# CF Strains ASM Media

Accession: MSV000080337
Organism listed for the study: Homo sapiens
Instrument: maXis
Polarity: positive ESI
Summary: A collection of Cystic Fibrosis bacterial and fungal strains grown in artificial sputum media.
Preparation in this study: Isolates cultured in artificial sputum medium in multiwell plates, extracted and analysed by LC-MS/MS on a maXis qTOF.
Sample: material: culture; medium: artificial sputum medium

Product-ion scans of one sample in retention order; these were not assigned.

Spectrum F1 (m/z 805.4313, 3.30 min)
(84.0453, 20), (153.0720, 18), (180.0675, 21), (185.1640, 29), (219.1380, 24), (256.0549, 19), (260.1219, 30), (319.1657, 18), (328.1912, 20), (341.1815, 20), (347.1565, 30), (348.1554, 24), (357.1390, 26), (375.1511, 38), (376.1509, 20), (411.2230, 28), (429.2349, 50), (444.1643, 24), (456.2135, 25), (462.1896, 21), (470.2156, 20), (474.2144, 23), (478.2577, 42), (486.2578, 22), (515.1957, 19), (525.2518, 18), (559.3120, 24), (576.2661, 23), (587.2999, 22), (593.2801, 33), (594.2769, 21), (675.3431, 21), (688.3465, 22), (692.3367, 22), (787.4175, 53), (805.4283, 100)

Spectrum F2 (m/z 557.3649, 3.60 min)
(87.0550, 15), (87.1014, 12), (88.9890, 13), (101.8659, 12), (120.0794, 15), (121.8547, 13), (122.0676, 12), (129.1019, 11), (132.0777, 12), (143.1568, 13), (159.0908, 12), (171.1252, 11), (171.1491, 52), (183.1507, 14), (185.1658, 15), (199.1442, 100), (200.1827, 17), (211.1086, 12), (213.1591, 13), (216.1449, 12), (227.1765, 35), (229.1511, 14), (239.1785, 13), (244.0957, 22), (246.1444, 19), (267.2079, 12), (296.6844, 12), (312.2280, 51), (313.2286, 21), (319.1336, 12), (328.1812, 19), (341.1484, 12), (368.2216, 12), (380.0794, 12), (417.2267, 12), (418.2099, 12)

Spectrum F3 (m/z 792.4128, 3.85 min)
(86.0973, 17), (120.0794, 16), (121.0835, 16), (148.0580, 55), (171.0680, 15), (227.1024, 22), (227.1233, 16), (233.1643, 53), (244.1333, 18), (247.1315, 26), (261.0193, 21), (261.1593, 69), (262.1673, 28), (272.1230, 53), (329.2191, 15), (339.1977, 19), (357.2082, 23), (374.2569, 25), (385.2063, 41), (419.1771, 80), (420.1808, 18), (433.2206, 18), (486.0616, 15), (489.2838, 15), (514.2500, 17), (532.2643, 100), (533.2657, 31), (534.2758, 18), (546.2808, 17), (600.3585, 16), (611.7537, 14), (617.3628, 23), (620.4722, 15), (644.0358, 15), (645.3579, 35), (792.4104, 58)

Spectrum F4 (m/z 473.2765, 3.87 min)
(102.0566, 10), (107.0853, 8), (109.0650, 9), (110.0721, 10), (113.0683, 8), (120.0828, 29), (129.1222, 8), (131.0016, 8), (132.1005, 9), (133.0320, 8), (133.0733, 8), (138.0515, 10), (159.0953, 10), (198.1253, 8), (202.1100, 8), (210.0974, 8), (210.1492, 8), (213.1626, 11), (217.1345, 30), (217.1602, 14), (217.2041, 9), (218.1363, 8), (225.1922, 8), (226.1029, 10), (229.1544, 100), (230.1545, 25), (233.1635, 9), (245.1293, 30), (246.1339, 10), (263.1457, 8), (311.1866, 8), (342.1919, 8), (359.2422, 8), (378.2292, 8), (401.6690, 10), (468.1259, 8)

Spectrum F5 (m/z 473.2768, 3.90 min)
(98.9815, 8), (99.0448, 7), (116.0726, 9), (120.0805, 10), (126.0216, 7), (130.9993, 8), (159.0701, 8), (180.0780, 8), (183.1497, 14), (185.1658, 9), (200.1196, 8), (216.1302, 9), (217.1315, 25), (218.1392, 8), (229.1533, 100), (229.1950, 10), (230.1559, 20), (230.1922, 8), (231.1628, 8), (239.9968, 8), (241.1407, 11), (245.1261, 9), (248.0766, 10), (291.6961, 8), (295.0703, 8), (297.0644, 9), (307.1613, 7), (321.0005, 8), (324.2318, 8), (350.1471, 9), (362.1247, 8), (376.2106, 10), (377.0547, 8), (413.2596, 11), (457.1377, 8), (471.2017, 8)

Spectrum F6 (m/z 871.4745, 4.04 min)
(87.1069, 9), (131.9588, 9), (213.0897, 21), (229.1189, 14), (231.1715, 15), (255.1553, 10), (270.1437, 9), (277.0683, 9), (298.1426, 24), (311.1584, 11), (316.1520, 17), (326.1708, 21), (326.2285, 10), (378.7898, 9), (383.2269, 10), (401.2361, 19), (417.1656, 9), (429.2322, 14), (431.2450, 9), (443.2518, 55), (444.2540, 12), (445.3567, 11), (452.6859, 9), (460.2412, 10), (480.8863, 9), (502.3228, 10), (556.3325, 11), (557.3468, 10), (613.3046, 12), (639.4153, 10), (640.3556, 9), (641.3195, 27), (642.3222, 14), (754.3993, 18), (795.3535, 9), (871.4789, 100)

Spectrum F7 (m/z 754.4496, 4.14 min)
(116.0683, 14), (127.0659, 13), (128.0740, 10), (141.1328, 12), (159.0903, 11), (169.1319, 10), (193.9754, 11), (197.1274, 20), (226.1537, 13), (230.1187, 11), (245.1454, 16), (248.9854, 11), (263.1430, 11), (269.2037, 15), (296.1946, 45), (298.1927, 11), (333.1114, 12), (339.2124, 11), (340.1870, 13), (360.1918, 100), (360.2337, 15), (361.1901, 25), (367.2708, 14), (368.2406, 15), (393.2949, 11), (409.2419, 13), (423.7935, 15), (459.2621, 12), (465.2530, 11), (492.3200, 13), (503.8121, 11), (518.7117, 14), (625.3788, 13), (660.5020, 11), (703.3586, 12), (754.4388, 23)

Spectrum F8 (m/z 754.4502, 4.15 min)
(116.0683, 9), (124.1186, 10), (155.0135, 9), (169.1368, 19), (197.1277, 31), (198.1337, 9), (199.1478, 11), (199.1815, 10), (205.1108, 11), (227.1831, 13), (228.1369, 9), (229.1589, 12), (256.1564, 9), (263.1400, 35), (292.9298, 10), (296.1945, 55), (296.2460, 10), (298.2063, 11), (358.1642, 10), (359.4325, 9), (360.1376, 10), (360.1941, 100), (361.1935, 26), (362.1941, 9), (367.2798, 12), (393.2553, 11), (395.2672, 23), (396.2768, 13), (414.6723, 12), (459.2588, 13), (460.2668, 9), (492.3126, 25), (534.2645, 11), (540.7904, 11), (549.9634, 10), (754.4517, 37)

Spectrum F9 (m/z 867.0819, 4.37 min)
(136.9675, 7), (137.0676, 9), (152.1117, 6), (201.0825, 8), (218.1220, 8), (218.7595, 7), (221.2717, 8), (227.0633, 7), (227.1741, 8), (240.1692, 6), (244.0199, 6), (246.0642, 100), (247.0676, 13), (248.0953, 8), (264.0703, 7), (271.0953, 9), (311.9127, 7), (312.9879, 8), (366.1378, 7), (402.2068, 7), (465.1199, 7), (501.8596, 9), (546.3008, 7), (550.6769, 8), (586.7573, 9), (644.0131, 54), (645.0194, 10), (645.0775, 9), (645.9917, 7), (646.0422, 8), (663.1047, 6), (664.9897, 7), (719.8228, 7), (720.0042, 6), (770.7675, 8), (829.9695, 6)

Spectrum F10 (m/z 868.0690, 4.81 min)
(87.0457, 16), (118.9732, 9), (124.0810, 11), (160.0985, 8), (183.0565, 10), (186.1083, 9), (214.1680, 10), (219.0655, 9), (226.0670, 9), (244.1598, 11), (247.0485, 98), (248.0544, 16), (249.0513, 17), (265.0580, 9), (269.0243, 9), (288.0714, 13), (292.9741, 14), (329.1000, 10), (360.2018, 10), (382.9758, 10), (414.9599, 12), (510.9943, 8), (526.7286, 9), (538.9616, 9), (544.6250, 13), (563.9905, 11), (582.9981, 10), (594.0896, 11), (624.0175, 8), (643.0195, 9), (644.0129, 100), (644.1006, 10), (645.0416, 10), (695.8400, 10), (699.9675, 8), (714.7548, 13)

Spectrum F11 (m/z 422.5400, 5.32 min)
(47.9338, 18), (146.0600, 19), (149.0166, 16), (177.0471, 18), (221.1681, 19), (231.9931, 18), (235.0917, 17), (237.1535, 20), (260.9605, 34), (273.0954, 18), (289.0090, 81), (290.0060, 19), (291.0117, 19), (293.0097, 28), (295.0190, 21), (298.1616, 17), (305.0244, 19), (306.9821, 17), (307.0209, 42), (308.0261, 23), (311.1863, 18), (318.9904, 19), (320.9995, 100), (322.0025, 25), (328.1413, 26), (330.0345, 18), (331.9621, 17), (333.9888, 95), (334.0806, 19), (334.9943, 30), (345.2172, 20), (363.2098, 27), (373.1507, 18), (377.9814, 19), (380.2379, 23), (381.1920, 22)

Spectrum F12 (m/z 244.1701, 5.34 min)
(91.0541, 12), (97.0645, 15), (97.9065, 9), (105.0380, 15), (112.9884, 14), (126.8888, 15), (130.0635, 16), (130.1451, 14), (131.0014, 9), (144.0834, 11), (150.9127, 14), (156.0795, 10), (158.0585, 22), (159.0690, 100), (160.0773, 8), (161.0430, 15), (166.0663, 8), (167.0899, 9), (168.0833, 17), (170.1020, 11), (172.0771, 40), (173.0812, 17), (174.0787, 11), (177.0444, 11), (180.0752, 11), (183.0699, 9), (184.0767, 55), (185.0821, 20), (186.0894, 14), (187.0939, 12), (197.8231, 14), (198.0949, 17), (199.0916, 8), (242.1565, 13), (242.2716, 12), (244.1685, 54)
